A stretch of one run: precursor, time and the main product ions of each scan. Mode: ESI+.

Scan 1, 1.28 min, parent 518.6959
m/z: 184.076 424.343 448.343
rel. int.: 0.08 0.42 1.00

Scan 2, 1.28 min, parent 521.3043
m/z: 184.074 185.077 448.344 503.333
rel. int.: 1.00 0.35 0.04 0.13

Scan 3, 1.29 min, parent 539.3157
m/z: 184.074 185.077 186.078 187.079 503.334 505.344 521.344 523.349
rel. int.: 0.50 0.20 0.21 0.05 0.05 0.07 0.44 1.00

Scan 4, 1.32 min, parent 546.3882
m/z: 104.109 105.111 184.074 185.077 186.079 361.276 502.300 528.338 544.623
rel. int.: 0.15 0.05 1.00 0.43 0.30 0.19 0.17 0.42 0.06

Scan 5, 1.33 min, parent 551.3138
m/z: 104.108 184.074 185.077 186.079 240.101 343.196 479.188 502.331 526.331 528.337 546.348 551.315
rel. int.: 0.08 0.31 0.12 0.08 0.06 0.05 0.09 0.06 0.09 0.16 1.00 0.43

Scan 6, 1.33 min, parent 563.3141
m/z: 104.108 240.100 343.196 479.189 521.776 526.331 551.313 563.313
rel. int.: 0.12 0.06 0.11 0.14 0.05 0.19 1.00 0.85

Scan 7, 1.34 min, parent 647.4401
m/z: 104.108 184.074 550.331 568.342 647.441
rel. int.: 0.14 0.23 0.10 0.45 1.00

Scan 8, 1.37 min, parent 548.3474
m/z: 166.063 184.074 526.330 544.340 548.354
rel. int.: 0.05 1.00 0.16 0.15 0.11

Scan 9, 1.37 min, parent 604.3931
m/z: 184.073 526.329 544.343 546.347 602.395
rel. int.: 0.19 0.07 1.00 0.18 0.04

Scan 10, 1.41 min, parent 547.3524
m/z: 184.073 185.076 186.077 337.274 483.249 529.337 530.377 542.323 547.353
rel. int.: 0.24 0.08 0.04 0.03 0.39 0.06 0.04 0.44 1.00

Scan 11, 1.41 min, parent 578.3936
m/z: 184.073 502.330 520.340 547.353 578.392
rel. int.: 0.16 0.05 1.00 0.22 0.08

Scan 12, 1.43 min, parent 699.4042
m/z: 617.427 634.453 655.383 699.410
rel. int.: 0.08 0.26 1.00 0.97

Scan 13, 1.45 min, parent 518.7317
m/z: 146.981 184.074 313.275 459.249 478.330 496.341
rel. int.: 0.11 1.00 0.16 0.28 0.06 0.82

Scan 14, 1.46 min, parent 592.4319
m/z: 146.981 409.272 507.250 533.264 566.322 575.408 592.432
rel. int.: 0.05 0.04 0.82 0.21 1.00 0.17 0.65

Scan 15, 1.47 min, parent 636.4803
m/z: 291.235 292.237 293.240 387.292 409.271 507.248 533.264 566.324 575.406 592.338 592.433 619.434
rel. int.: 0.05 0.06 0.05 0.04 0.07 0.23 0.47 0.34 0.29 1.00 0.93 0.42

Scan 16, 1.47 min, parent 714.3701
m/z: 184.073 502.330 520.340 636.460 714.370
rel. int.: 0.07 0.05 1.00 0.10 0.16

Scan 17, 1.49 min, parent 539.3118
m/z: 247.206 291.231 355.288 359.208 361.276 484.285 485.347 502.293 502.373
rel. int.: 0.08 0.13 0.05 0.25 0.19 0.07 0.67 0.48 1.00

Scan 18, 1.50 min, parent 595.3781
m/z: 184.074 552.346 570.356 595.382
rel. int.: 0.35 0.04 0.39 1.00

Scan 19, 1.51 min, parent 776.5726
m/z: 177.112 570.355 591.359 595.381 611.355 759.547 776.576
rel. int.: 0.03 0.01 0.13 0.16 0.28 0.02 1.00

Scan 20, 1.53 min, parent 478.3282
m/z: 165.092 209.118 247.207 291.234 315.180 337.273 397.296 400.344 441.321 458.347 460.282 478.326
rel. int.: 0.06 0.05 0.10 0.10 0.53 0.28 0.05 0.07 1.00 0.82 0.07 0.20

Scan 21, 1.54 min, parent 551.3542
m/z: 184.073 526.328 544.340 551.355
rel. int.: 0.35 0.11 1.00 0.63

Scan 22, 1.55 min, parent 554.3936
m/z: 184.074 496.341 544.340 551.356 554.393
rel. int.: 0.47 1.00 0.26 0.39 0.10

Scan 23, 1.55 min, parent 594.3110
m/z: 184.074 496.341 534.286 535.270 544.340 551.354 554.394 594.310
rel. int.: 0.45 1.00 0.05 0.05 0.09 0.18 0.07 0.69

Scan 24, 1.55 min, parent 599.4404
m/z: 104.108 184.074 496.338 534.286 535.268 544.348 551.357 554.389 594.308 599.438
rel. int.: 0.06 0.08 0.59 0.07 0.07 0.06 0.10 0.05 1.00 0.29

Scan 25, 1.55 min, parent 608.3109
m/z: 162.956 369.216 449.192 475.211 478.263 478.327 496.340 534.288 535.267 544.344 549.235 551.355 552.279 554.388 594.309 599.295 599.441 608.310
rel. int.: 0.03 0.03 0.08 0.04 0.09 0.06 0.65 0.09 0.05 0.09 0.25 0.12 0.03 0.06 0.78 0.07 0.72 1.00

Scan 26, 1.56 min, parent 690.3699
m/z: 184.073 496.340 503.305 688.521 690.372
rel. int.: 0.22 1.00 0.16 0.70 0.17

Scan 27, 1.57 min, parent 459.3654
m/z: 165.089 166.094 292.233 315.180 316.184 441.323 442.325
rel. int.: 0.07 0.05 0.05 0.26 0.42 0.08 1.00

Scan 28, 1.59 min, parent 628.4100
m/z: 184.073 552.347 570.356 573.400 590.426 628.411
rel. int.: 0.20 0.04 1.00 0.13 0.44 0.08

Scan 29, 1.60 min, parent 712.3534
m/z: 459.250 459.279 518.322 644.327 644.495 712.347
rel. int.: 0.06 0.23 0.34 0.08 1.00 0.05

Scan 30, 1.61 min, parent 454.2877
m/z: 57.073 209.115 271.153 313.275 397.294 436.276 454.294
rel. int.: 0.05 0.05 0.13 1.00 0.16 0.06 0.22

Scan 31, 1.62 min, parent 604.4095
m/z: 184.073 415.254 518.321 546.356 583.446 600.467
rel. int.: 0.07 0.24 0.05 0.43 0.04 1.00

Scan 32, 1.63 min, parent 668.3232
m/z: 184.072 415.254 518.330 528.321 528.348 546.355 600.466 604.441 608.306 668.322
rel. int.: 0.10 0.20 0.04 0.09 0.04 0.86 1.00 0.26 0.08 0.35

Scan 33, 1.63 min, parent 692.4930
m/z: 184.073 480.337 496.341 497.344 498.348 546.357 600.468 608.304 668.323 675.473 692.496
rel. int.: 0.09 0.06 0.13 0.37 1.00 0.13 0.11 0.06 0.15 0.07 0.43

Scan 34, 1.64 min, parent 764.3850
m/z: 184.073 480.334 496.339 497.344 498.346 552.346 570.357 692.379 692.495 764.387
rel. int.: 0.09 0.04 0.08 0.20 0.54 0.04 1.00 0.12 0.28 0.17

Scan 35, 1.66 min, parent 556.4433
m/z: 89.061 133.086 177.112 184.074 371.228 497.345 498.347 528.346 539.413 546.356 556.443
rel. int.: 0.04 0.05 0.06 0.27 0.38 0.04 0.20 0.10 0.06 0.79 1.00

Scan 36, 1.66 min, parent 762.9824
m/z: 184.074 552.343 570.356
rel. int.: 0.34 0.17 1.00

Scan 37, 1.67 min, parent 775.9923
m/z: 104.108 184.074 478.329 496.345 515.313 552.342 570.354 658.280 762.980 775.988
rel. int.: 0.09 0.06 0.13 0.05 0.09 0.13 1.00 0.04 0.74 0.38

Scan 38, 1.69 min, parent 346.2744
m/z: 131.090 145.095 149.107 163.112 237.165 302.021 302.032 346.279
rel. int.: 0.07 0.15 0.07 0.04 0.14 0.11 0.16 1.00

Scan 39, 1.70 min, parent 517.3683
m/z: 327.202 426.360 478.328 495.393 512.417 517.374
rel. int.: 0.50 0.14 0.13 0.10 1.00 0.60

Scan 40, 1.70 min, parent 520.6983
m/z: 104.108 184.074 327.202 426.361 460.252 461.255 478.330 495.393 502.329 512.416 517.371
rel. int.: 0.09 0.53 0.28 0.12 0.06 0.27 0.13 0.08 0.14 0.64 1.00

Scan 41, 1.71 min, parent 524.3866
m/z: 184.074 185.077 186.078 461.256 506.352 512.418 517.371 520.338
rel. int.: 1.00 0.41 0.29 0.08 0.11 0.08 0.10 0.53

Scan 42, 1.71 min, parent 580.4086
m/z: 184.074 496.342 522.357 560.311 580.412
rel. int.: 0.41 0.30 1.00 0.12 0.12

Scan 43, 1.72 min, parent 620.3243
m/z: 522.357 560.310 599.442 620.326
rel. int.: 0.24 0.05 1.00 0.36

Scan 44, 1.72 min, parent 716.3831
m/z: 184.074 478.329 496.342 522.357 690.370 716.390
rel. int.: 0.26 0.07 0.70 1.00 0.07 0.17

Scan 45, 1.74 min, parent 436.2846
m/z: 105.071 155.010 195.037 228.097 229.003 239.147 255.222 290.159 332.165 375.191 376.185 383.326 413.205 436.289
rel. int.: 0.05 0.10 0.07 0.05 0.04 0.11 0.05 0.27 1.00 0.07 0.28 0.21 0.06 0.52

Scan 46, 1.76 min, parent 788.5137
m/z: 104.108 184.074 262.085 419.188 449.200 475.213 478.268 490.095 504.350 509.337 509.417 518.328 522.354 534.289 539.362 577.159 594.316 594.349 603.181 696.299 728.319 788.513
rel. int.: 0.02 0.02 0.01 0.02 0.01 0.02 0.02 0.01 0.01 0.01 0.04 0.01 0.02 0.05 0.01 0.01 0.01 0.03 0.02 0.01 0.15 1.00

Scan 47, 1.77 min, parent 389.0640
m/z: 116.968 195.037 371.055
rel. int.: 0.10 1.00 0.15

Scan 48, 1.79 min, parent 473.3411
m/z: 177.111 239.151 283.177 313.275 424.380 429.321 436.282 451.369 454.296 456.340 468.389 473.347
rel. int.: 0.08 0.05 0.87 0.21 0.05 0.14 0.05 0.33 0.25 0.07 1.00 0.68

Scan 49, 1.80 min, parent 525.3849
m/z: 166.063 184.074 185.077 186.078 339.292 504.347 507.354 522.356
rel. int.: 0.04 1.00 0.08 0.08 0.11 0.17 0.09 0.16

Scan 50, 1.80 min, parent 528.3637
m/z: 184.074 185.077 186.078 469.289 507.354 525.366 528.364
rel. int.: 0.12 0.05 0.05 0.14 0.09 1.00 0.39

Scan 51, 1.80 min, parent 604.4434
m/z: 184.074 525.364 528.366 546.355 554.367 572.373 604.440
rel. int.: 0.25 0.06 0.04 0.07 0.06 1.00 0.04

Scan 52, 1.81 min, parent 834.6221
m/z: 177.112 184.074 525.373 544.341 546.359 554.368 572.372 604.345 604.445 635.394 834.618
rel. int.: 0.02 0.04 0.03 0.03 0.10 0.02 0.47 0.11 0.05 0.08 1.00

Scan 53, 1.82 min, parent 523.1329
m/z: 86.098 104.108 105.111 184.074 185.077 258.111 340.295 446.276 504.348 505.350
rel. int.: 0.05 0.23 0.08 1.00 0.36 0.04 0.09 0.04 0.12 0.71

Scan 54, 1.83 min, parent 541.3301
m/z: 104.108 162.946 184.074 185.077 240.100 321.212 339.290 340.295 445.206 445.274 446.277 457.204 475.215 501.229 504.280 504.347 505.351 511.791 522.359 523.361 541.332
rel. int.: 0.19 0.03 0.61 0.17 0.04 0.06 0.10 0.06 0.04 0.03 0.03 0.08 0.07 0.05 0.07 0.35 0.22 0.07 0.03 0.57 1.00

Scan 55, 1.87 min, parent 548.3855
m/z: 184.074 510.358 522.358 540.369
rel. int.: 0.95 0.34 0.06 1.00

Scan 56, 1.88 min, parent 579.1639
m/z: 184.074 510.360 540.368 548.373 549.159 579.172
rel. int.: 0.36 0.12 0.47 1.00 0.10 0.31

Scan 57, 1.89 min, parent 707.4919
m/z: 427.013 445.024 503.308 702.540 707.496
rel. int.: 0.19 0.21 0.18 1.00 0.87

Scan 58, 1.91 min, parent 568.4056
m/z: 184.073 319.195 325.211 337.207 344.200 385.293 509.262 510.356 568.409
rel. int.: 0.50 0.34 0.05 0.22 0.10 0.97 0.13 1.00 0.09

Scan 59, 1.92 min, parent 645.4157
m/z: 415.253 614.485 645.419
rel. int.: 0.29 1.00 0.22

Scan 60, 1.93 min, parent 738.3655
m/z: 544.339 658.511 663.467
rel. int.: 0.20 0.25 1.00

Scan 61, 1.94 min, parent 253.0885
m/z: 59.064 116.969 195.037 217.019 253.090
rel. int.: 0.44 0.34 1.00 0.19 0.08

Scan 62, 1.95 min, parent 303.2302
m/z: 57.077 195.036 217.015 253.090 274.974 285.243 298.277
rel. int.: 0.05 1.00 0.14 0.13 0.07 0.12 0.36

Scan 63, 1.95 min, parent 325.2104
m/z: 161.135 184.075 195.036 211.205 217.018 253.090 257.222 274.980 285.241 298.219 298.275 303.229 303.252 321.231 325.214
rel. int.: 0.01 0.01 0.24 0.02 0.03 0.06 0.01 0.01 0.05 0.02 0.10 0.10 0.01 0.07 1.00

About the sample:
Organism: Mus musculus
Sample: material: plasma; treatment: western diet (maternal); method: QTOF positive mode; time: 10.4 months of age
Dataset: Metabolomics Workbench ST000779 - GNPS - Lipidomics pilot project for mice exposure to bisphenol A and high fat diets
